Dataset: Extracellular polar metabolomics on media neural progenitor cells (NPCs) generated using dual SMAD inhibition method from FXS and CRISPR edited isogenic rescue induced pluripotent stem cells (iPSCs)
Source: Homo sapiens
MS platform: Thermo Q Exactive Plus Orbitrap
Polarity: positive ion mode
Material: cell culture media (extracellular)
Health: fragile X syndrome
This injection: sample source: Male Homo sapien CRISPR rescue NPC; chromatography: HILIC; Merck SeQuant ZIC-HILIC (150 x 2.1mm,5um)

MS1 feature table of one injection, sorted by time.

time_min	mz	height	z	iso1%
0.12	136.067	6.8e4	-	-
0.17	284.196	4.8e4	-	-
0.19	178.133	8.5e4	-	-
0.19	180.077	4.2e4	-	-
0.19	157.061	3.9e4	-	-
0.22	143.034	3.9e4	-	-
0.24	129.139	6.3e4	-	-
0.24	228.134	5.4e4	-	-
0.24	169.108	4.8e4	-	-
0.27	393.297	5.5e4	-	-
0.27	438.379	4.5e4	-	-
0.29	178.116	5.2e4	-	-
0.31	130.154	4.7e4	-	-
0.31	155.093	4.5e4	-	-
0.34	235.080	6.2e4	-	-
0.34	123.067	5.2e4	-	-
0.36	133.079	4.8e4	-	-
0.41	128.090	6.1e4	-	-
0.41	219.113	5.1e4	-	-
0.44	208.022	1.1e5	-	-
0.44	476.306	6.7e4	-	-
0.44	195.076	5.3e4	-	-
0.44	206.081	4.9e4	-	-
0.44	176.070	4.6e4	-	-
0.44	141.138	4.5e4	-	-
0.44	233.043	4.3e4	-	-
0.44	113.082	3.8e4	-	-
0.46	225.131	5.3e4	-	-
0.46	156.102	5.1e4	-	-
0.46	147.092	4.8e4	-	-
0.48	178.133	7.8e4	-	-
0.48	238.118	6.6e4	-	-
0.48	239.211	6.2e4	-	-
0.48	189.066	6.1e4	-	-
0.48	150.091	6.0e4	-	-
0.48	184.097	4.7e4	-	-
0.48	164.067	4.3e4	-	-
0.51	228.134	6.0e4	-	-
0.53	284.196	6.2e4	-	-
0.53	300.201	5.6e4	-	-
